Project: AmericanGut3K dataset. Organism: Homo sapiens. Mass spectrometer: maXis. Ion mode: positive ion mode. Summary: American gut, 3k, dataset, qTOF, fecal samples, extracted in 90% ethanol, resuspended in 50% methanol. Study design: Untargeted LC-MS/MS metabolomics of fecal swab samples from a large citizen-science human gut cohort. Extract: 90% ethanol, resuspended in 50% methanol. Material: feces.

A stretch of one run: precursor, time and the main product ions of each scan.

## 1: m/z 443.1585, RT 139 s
  Peak: 443.157 / 100
  Peak: 424.110 / 8
  Peak: 398.133 / 10
  Peak: 379.195 / 10
  Peak: 367.051 / 8
  Peak: 365.150 / 11
  Peak: 349.186 / 59
  Peak: 297.142 / 8
  Peak: 217.120 / 18
  Peak: 149.079 / 8

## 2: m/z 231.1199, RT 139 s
  Peak: 231.120 / 100
  Peak: 184.090 / 12
  Peak: 168.107 / 9
  Peak: 159.054 / 14
  Peak: 143.996 / 8
  Peak: 120.065 / 16
  Peak: 114.127 / 8
  Peak: 102.056 / 16
  Peak: 84.082 / 9
  Peak: 81.030 / 11

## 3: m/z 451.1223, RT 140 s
  Peak: 451.122 / 100
  Peak: 449.164 / 7
  Peak: 416.184 / 6
  Peak: 371.681 / 6
  Peak: 335.083 / 5
  Peak: 331.179 / 13
  Peak: 231.103 / 7
  Peak: 159.084 / 4
  Peak: 147.068 / 5
  Peak: 125.100 / 6

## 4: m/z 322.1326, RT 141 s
  Peak: 322.135 / 14
  Peak: 320.139 / 100
  Peak: 319.136 / 5
  Peak: 262.134 / 10

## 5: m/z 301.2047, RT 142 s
  Peak: 284.178 / 13
  Peak: 283.175 / 100
  Peak: 177.112 / 12
  Peak: 133.085 / 24
  Peak: 89.059 / 22

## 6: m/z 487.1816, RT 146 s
  Peak: 487.175 / 63
  Peak: 424.230 / 14
  Peak: 423.216 / 12
  Peak: 409.173 / 28
  Peak: 408.782 / 11
  Peak: 394.205 / 15
  Peak: 393.208 / 100
  Peak: 283.092 / 12
  Peak: 201.043 / 11
  Peak: 127.090 / 11

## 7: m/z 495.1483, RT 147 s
  Peak: 495.150 / 100
  Peak: 493.221 / 8
  Peak: 493.177 / 8
  Peak: 492.163 / 3
  Peak: 415.186 / 3
  Peak: 376.202 / 3
  Peak: 375.200 / 16
  Peak: 264.194 / 3
  Peak: 239.080 / 4
  Peak: 142.938 / 3

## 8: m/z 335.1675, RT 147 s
  Peak: 333.116 / 100
  Peak: 316.138 / 7
  Peak: 310.942 / 5
  Peak: 303.135 / 11
  Peak: 300.106 / 5
  Peak: 276.117 / 6
  Peak: 275.110 / 11
  Peak: 259.108 / 5
  Peak: 251.080 / 8
  Peak: 247.109 / 6

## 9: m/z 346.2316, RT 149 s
  Peak: 344.228 / 6
  Peak: 329.207 / 4
  Peak: 328.205 / 26
  Peak: 327.201 / 100
  Peak: 283.176 / 4
  Peak: 221.138 / 4
  Peak: 177.112 / 17
  Peak: 134.089 / 3
  Peak: 133.085 / 33
  Peak: 89.059 / 28

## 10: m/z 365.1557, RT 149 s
  Peak: 365.157 / 100
  Peak: 363.167 / 7
  Peak: 319.127 / 2
  Peak: 285.095 / 2
  Peak: 279.000 / 2
  Peak: 277.096 / 2
  Peak: 253.123 / 2
  Peak: 251.066 / 2
  Peak: 189.047 / 3
  Peak: 156.104 / 3

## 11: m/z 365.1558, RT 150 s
  Peak: 365.159 / 35
  Peak: 363.162 / 100
  Peak: 305.155 / 12

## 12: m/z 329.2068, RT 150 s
  Peak: 327.201 / 99
  Peak: 283.175 / 7
  Peak: 239.149 / 7
  Peak: 221.140 / 7
  Peak: 178.116 / 5
  Peak: 177.112 / 42
  Peak: 134.088 / 11
  Peak: 133.085 / 100
  Peak: 90.063 / 7
  Peak: 89.059 / 83

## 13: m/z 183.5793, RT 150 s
  Peak: 172.959 / 8
  Peak: 163.028 / 30
  Peak: 161.064 / 100
  Peak: 159.969 / 8
  Peak: 148.056 / 23
  Peak: 139.051 / 11
  Peak: 137.015 / 7
  Peak: 126.045 / 20
  Peak: 119.001 / 10
  Peak: 100.989 / 7

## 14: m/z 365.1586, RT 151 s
  Peak: 365.163 / 6
  Peak: 363.162 / 100
  Peak: 305.157 / 11

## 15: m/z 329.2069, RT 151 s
  Peak: 327.201 / 91
  Peak: 283.174 / 8
  Peak: 239.150 / 7
  Peak: 221.138 / 9
  Peak: 178.116 / 4
  Peak: 177.112 / 43
  Peak: 134.089 / 9
  Peak: 133.085 / 100
  Peak: 90.062 / 6
  Peak: 89.059 / 99

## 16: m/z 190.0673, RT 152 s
  Peak: 190.068 / 100
  Peak: 168.055 / 2
  Peak: 163.026 / 2
  Peak: 161.065 / 25
  Peak: 152.058 / 2
  Peak: 148.057 / 10
  Peak: 139.053 / 11
  Peak: 133.017 / 1
  Peak: 126.043 / 10
  Peak: 117.040 / 1

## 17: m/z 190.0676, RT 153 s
  Peak: 190.068 / 100
  Peak: 168.054 / 5
  Peak: 163.029 / 4
  Peak: 161.064 / 31
  Peak: 160.066 / 2
  Peak: 148.055 / 3
  Peak: 146.042 / 2
  Peak: 139.051 / 14
  Peak: 126.044 / 9
  Peak: 113.034 / 2

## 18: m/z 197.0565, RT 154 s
  Peak: 197.058 / 100
  Peak: 168.054 / 30
  Peak: 148.059 / 3
  Peak: 146.041 / 5
  Peak: 139.050 / 3
  Peak: 135.118 / 4
  Peak: 135.046 / 3
  Peak: 131.862 / 4
  Peak: 129.028 / 3
  Peak: 117.036 / 4

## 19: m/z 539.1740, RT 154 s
  Peak: 539.174 / 100
  Peak: 536.231 / 5
  Peak: 523.246 / 9
  Peak: 493.115 / 5
  Peak: 439.236 / 10
  Peak: 419.231 / 24
  Peak: 396.128 / 5
  Peak: 377.143 / 8
  Peak: 248.090 / 6
  Peak: 239.095 / 5

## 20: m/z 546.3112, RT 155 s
  Peak: 546.308 / 100
  Peak: 543.207 / 15
  Peak: 481.257 / 12
  Peak: 469.314 / 10
  Peak: 388.089 / 8
  Peak: 363.192 / 10
  Peak: 307.158 / 13
  Peak: 222.149 / 8
  Peak: 114.053 / 11
  Peak: 89.059 / 14

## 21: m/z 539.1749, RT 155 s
  Peak: 539.175 / 100
  Peak: 537.254 / 11
  Peak: 523.255 / 26
  Peak: 439.236 / 10
  Peak: 437.234 / 14
  Peak: 421.220 / 8
  Peak: 419.227 / 15
  Peak: 389.996 / 8
  Peak: 223.072 / 8
  Peak: 133.083 / 13

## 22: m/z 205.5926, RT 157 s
  Peak: 189.043 / 10
  Peak: 183.077 / 100
  Peak: 181.042 / 8
  Peak: 174.073 / 7
  Peak: 163.028 / 20
  Peak: 161.066 / 56
  Peak: 148.057 / 10
  Peak: 145.016 / 11
  Peak: 139.050 / 14
  Peak: 126.045 / 20

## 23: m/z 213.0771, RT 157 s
  Peak: 213.078 / 100
  Peak: 205.015 / 19
  Peak: 204.088 / 20
  Peak: 195.096 / 18
  Peak: 193.092 / 18
  Peak: 177.044 / 16
  Peak: 174.071 / 17
  Peak: 162.954 / 15
  Peak: 152.058 / 21
  Peak: 126.042 / 15

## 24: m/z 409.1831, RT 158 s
  Peak: 409.187 / 10
  Peak: 407.188 / 100
  Peak: 349.183 / 12

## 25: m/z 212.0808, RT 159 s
  Peak: 212.081 / 100
  Peak: 207.053 / 3
  Peak: 190.066 / 9
  Peak: 183.077 / 32
  Peak: 174.071 / 4
  Peak: 168.054 / 3
  Peak: 161.066 / 16
  Peak: 152.059 / 3
  Peak: 148.055 / 5
  Peak: 139.051 / 15

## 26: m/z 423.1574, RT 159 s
  Peak: 423.159 / 43
  Peak: 421.167 / 100
  Peak: 363.162 / 18
  Peak: 305.154 / 3

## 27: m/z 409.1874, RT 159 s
  Peak: 409.190 / 6
  Peak: 407.188 / 100
  Peak: 349.184 / 11

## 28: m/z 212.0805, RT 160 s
  Peak: 212.081 / 100
  Peak: 207.055 / 5
  Peak: 193.120 / 3
  Peak: 183.078 / 28
  Peak: 173.072 / 4
  Peak: 163.027 / 4
  Peak: 161.065 / 16
  Peak: 139.053 / 5
  Peak: 138.052 / 6
  Peak: 126.043 / 5

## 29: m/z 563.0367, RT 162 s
  Peak: 549.257 / 29
  Peak: 539.129 / 9
  Peak: 481.254 / 18
  Peak: 415.257 / 16
  Peak: 311.030 / 10
  Peak: 295.008 / 15
  Peak: 293.014 / 100
  Peak: 271.032 / 11
  Peak: 133.086 / 14
  Peak: 89.058 / 16

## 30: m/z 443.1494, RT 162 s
  Peak: 443.148 / 100
  Peak: 429.228 / 3
  Peak: 428.256 / 3
  Peak: 423.134 / 7
  Peak: 411.220 / 4
  Peak: 386.151 / 4
  Peak: 385.148 / 23
  Peak: 182.078 / 3
  Peak: 173.081 / 4
  Peak: 89.061 / 5

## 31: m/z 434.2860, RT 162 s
  Peak: 432.280 / 29
  Peak: 417.260 / 5
  Peak: 416.257 / 22
  Peak: 415.254 / 100
  Peak: 371.227 / 3
  Peak: 221.137 / 5
  Peak: 177.112 / 18
  Peak: 133.085 / 38
  Peak: 89.059 / 36

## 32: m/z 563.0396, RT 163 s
  Peak: 560.338 / 32
  Peak: 553.714 / 15
  Peak: 549.270 / 44
  Peak: 481.254 / 17
  Peak: 443.156 / 17
  Peak: 416.253 / 16
  Peak: 415.249 / 29
  Peak: 294.017 / 31
  Peak: 293.014 / 100
  Peak: 133.081 / 16

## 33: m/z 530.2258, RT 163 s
  Peak: 530.229 / 67
  Peak: 527.218 / 14
  Peak: 415.254 / 28
  Peak: 387.731 / 11
  Peak: 387.100 / 12
  Peak: 385.207 / 16
  Peak: 300.141 / 12
  Peak: 147.031 / 13
  Peak: 146.026 / 100
  Peak: 100.019 / 18

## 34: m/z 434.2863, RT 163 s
  Peak: 432.280 / 37
  Peak: 417.260 / 5
  Peak: 416.257 / 26
  Peak: 415.254 / 100
  Peak: 371.227 / 4
  Peak: 327.201 / 3
  Peak: 221.138 / 7
  Peak: 177.112 / 19
  Peak: 133.085 / 35
  Peak: 89.059 / 29

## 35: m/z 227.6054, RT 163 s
  Peak: 225.064 / 12
  Peak: 207.054 / 55
  Peak: 205.092 / 100
  Peak: 196.088 / 13
  Peak: 189.044 / 19
  Peak: 183.079 / 37
  Peak: 181.038 / 22
  Peak: 163.029 / 21
  Peak: 161.065 / 77
  Peak: 145.018 / 14

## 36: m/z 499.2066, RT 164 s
  Peak: 497.254 / 23
  Peak: 479.242 / 8
  Peak: 454.199 / 23
  Peak: 453.199 / 100
  Peak: 409.178 / 9
  Peak: 365.150 / 6
  Peak: 277.095 / 14
  Peak: 251.079 / 10
  Peak: 233.069 / 10
  Peak: 207.058 / 7

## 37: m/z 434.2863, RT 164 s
  Peak: 432.280 / 36
  Peak: 417.259 / 6
  Peak: 416.257 / 26
  Peak: 415.254 / 100
  Peak: 371.228 / 4
  Peak: 327.200 / 3
  Peak: 221.138 / 8
  Peak: 177.112 / 22
  Peak: 133.085 / 37
  Peak: 89.059 / 32

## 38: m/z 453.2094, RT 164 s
  Peak: 453.211 / 23
  Peak: 451.215 / 100
  Peak: 393.210 / 11

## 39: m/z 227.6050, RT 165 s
  Peak: 226.101 / 14
  Peak: 207.053 / 36
  Peak: 205.092 / 100
  Peak: 189.043 / 37
  Peak: 183.077 / 69
  Peak: 181.039 / 28
  Peak: 174.074 / 16
  Peak: 163.027 / 20
  Peak: 161.063 / 43
  Peak: 139.051 / 16

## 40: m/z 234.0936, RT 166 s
  Peak: 234.094 / 100
  Peak: 207.053 / 6
  Peak: 205.090 / 13
  Peak: 203.074 / 4
  Peak: 183.079 / 25
  Peak: 174.073 / 10
  Peak: 168.054 / 5
  Peak: 161.063 / 30
  Peak: 148.056 / 7
  Peak: 139.051 / 12

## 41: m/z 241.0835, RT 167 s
  Peak: 241.083 / 100
  Peak: 212.081 / 21
  Peak: 203.076 / 11
  Peak: 190.066 / 14
  Peak: 181.061 / 14
  Peak: 168.055 / 23
  Peak: 161.064 / 11
  Peak: 146.040 / 7
  Peak: 139.051 / 11
  Peak: 103.040 / 5

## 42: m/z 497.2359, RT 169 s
  Peak: 497.234 / 100
  Peak: 495.243 / 19
  Peak: 494.460 / 1
  Peak: 479.420 / 1
  Peak: 438.263 / 1
  Peak: 437.226 / 1
  Peak: 322.858 / 1
  Peak: 305.155 / 1
  Peak: 277.101 / 1
  Peak: 153.940 / 1

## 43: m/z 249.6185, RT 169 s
  Peak: 233.069 / 26
  Peak: 227.104 / 100
  Peak: 207.053 / 28
  Peak: 205.089 / 23
  Peak: 196.087 / 12
  Peak: 189.043 / 11
  Peak: 183.078 / 35
  Peak: 181.037 / 12
  Peak: 163.026 / 15
  Peak: 161.066 / 26

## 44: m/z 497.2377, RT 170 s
  Peak: 497.241 / 11
  Peak: 495.242 / 100
  Peak: 437.236 / 12

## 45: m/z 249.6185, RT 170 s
  Peak: 233.068 / 16
  Peak: 227.105 / 100
  Peak: 207.053 / 58
  Peak: 205.092 / 42
  Peak: 196.084 / 16
  Peak: 189.044 / 18
  Peak: 183.078 / 30
  Peak: 163.026 / 26
  Peak: 161.064 / 41
  Peak: 89.056 / 11

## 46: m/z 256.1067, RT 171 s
  Peak: 256.108 / 100
  Peak: 251.083 / 5
  Peak: 227.106 / 11
  Peak: 205.091 / 19
  Peak: 183.079 / 15
  Peak: 181.065 / 5
  Peak: 161.064 / 14
  Peak: 148.058 / 5
  Peak: 146.044 / 5
  Peak: 139.053 / 8

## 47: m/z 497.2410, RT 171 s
  Peak: 497.242 / 7
  Peak: 495.241 / 100
  Peak: 437.236 / 11

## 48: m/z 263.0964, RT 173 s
  Peak: 263.096 / 100
  Peak: 240.094 / 8
  Peak: 234.093 / 10
  Peak: 225.089 / 12
  Peak: 203.076 / 14
  Peak: 183.077 / 9
  Peak: 181.062 / 12
  Peak: 168.054 / 11
  Peak: 161.065 / 10
  Peak: 155.046 / 8

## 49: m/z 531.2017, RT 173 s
  Peak: 531.203 / 100
  Peak: 529.302 / 4
  Peak: 529.204 / 4
  Peak: 528.294 / 17
  Peak: 528.192 / 4
  Peak: 511.204 / 8
  Peak: 474.202 / 7
  Peak: 473.260 / 3
  Peak: 473.198 / 25
  Peak: 103.037 / 3

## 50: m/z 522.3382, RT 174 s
  Peak: 522.339 / 5
  Peak: 520.333 / 91
  Peak: 505.312 / 5
  Peak: 504.310 / 23
  Peak: 503.307 / 100
  Peak: 265.164 / 4
  Peak: 221.138 / 8
  Peak: 177.112 / 22
  Peak: 133.085 / 47
  Peak: 89.059 / 44

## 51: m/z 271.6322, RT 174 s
  Peak: 251.079 / 29
  Peak: 249.118 / 100
  Peak: 233.070 / 19
  Peak: 227.104 / 31
  Peak: 207.055 / 44
  Peak: 205.093 / 25
  Peak: 196.087 / 17
  Peak: 183.080 / 19
  Peak: 163.028 / 23
  Peak: 161.064 / 17

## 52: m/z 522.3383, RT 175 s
  Peak: 522.339 / 6
  Peak: 520.333 / 94
  Peak: 505.311 / 5
  Peak: 504.310 / 24
  Peak: 503.307 / 100
  Peak: 265.164 / 4
  Peak: 221.138 / 7
  Peak: 177.112 / 19
  Peak: 133.085 / 37
  Peak: 89.059 / 32

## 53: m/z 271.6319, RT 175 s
  Peak: 251.079 / 42
  Peak: 249.117 / 100
  Peak: 233.068 / 16
  Peak: 227.103 / 25
  Peak: 207.054 / 60
  Peak: 205.090 / 20
  Peak: 196.086 / 18
  Peak: 183.077 / 24
  Peak: 163.026 / 29
  Peak: 161.065 / 22

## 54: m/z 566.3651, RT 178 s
  Peak: 566.365 / 6
  Peak: 564.359 / 100
  Peak: 549.338 / 4
  Peak: 548.336 / 17
  Peak: 547.332 / 68
  Peak: 221.138 / 5
  Peak: 177.112 / 17
  Peak: 133.085 / 39
  Peak: 89.059 / 36
  Peak: 87.043 / 3

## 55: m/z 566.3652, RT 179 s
  Peak: 566.365 / 7
  Peak: 564.359 / 100
  Peak: 549.338 / 4
  Peak: 548.335 / 19
  Peak: 547.333 / 73
  Peak: 265.164 / 4
  Peak: 221.138 / 6
  Peak: 177.112 / 17
  Peak: 133.085 / 33
  Peak: 89.059 / 31

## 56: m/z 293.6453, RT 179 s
  Peak: 277.094 / 51
  Peak: 271.130 / 100
  Peak: 251.081 / 52
  Peak: 249.116 / 29
  Peak: 233.069 / 26
  Peak: 207.056 / 38
  Peak: 196.086 / 25
  Peak: 189.044 / 19
  Peak: 163.026 / 20
  Peak: 161.066 / 25

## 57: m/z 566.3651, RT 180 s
  Peak: 566.365 / 6
  Peak: 564.360 / 100
  Peak: 549.337 / 4
  Peak: 548.336 / 16
  Peak: 547.333 / 69
  Peak: 221.138 / 5
  Peak: 177.112 / 15
  Peak: 133.085 / 36
  Peak: 89.059 / 35

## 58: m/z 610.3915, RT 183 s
  Peak: 610.390 / 8
  Peak: 608.386 / 100
  Peak: 593.365 / 3
  Peak: 592.363 / 13
  Peak: 591.359 / 47
  Peak: 221.138 / 3
  Peak: 177.112 / 13
  Peak: 133.085 / 32
  Peak: 89.059 / 30
  Peak: 87.043 / 3

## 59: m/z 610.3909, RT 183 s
  Peak: 610.391 / 7
  Peak: 608.386 / 100
  Peak: 593.365 / 3
  Peak: 592.362 / 14
  Peak: 591.359 / 50
  Peak: 221.138 / 4
  Peak: 177.112 / 12
  Peak: 133.085 / 25
  Peak: 89.059 / 23

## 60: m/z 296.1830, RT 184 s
  Peak: 221.137 / 8
  Peak: 177.112 / 37
  Peak: 155.099 / 19
  Peak: 146.094 / 9
  Peak: 133.086 / 90
  Peak: 124.080 / 21
  Peak: 102.067 / 29
  Peak: 90.060 / 7
  Peak: 89.059 / 100
  Peak: 80.053 / 20
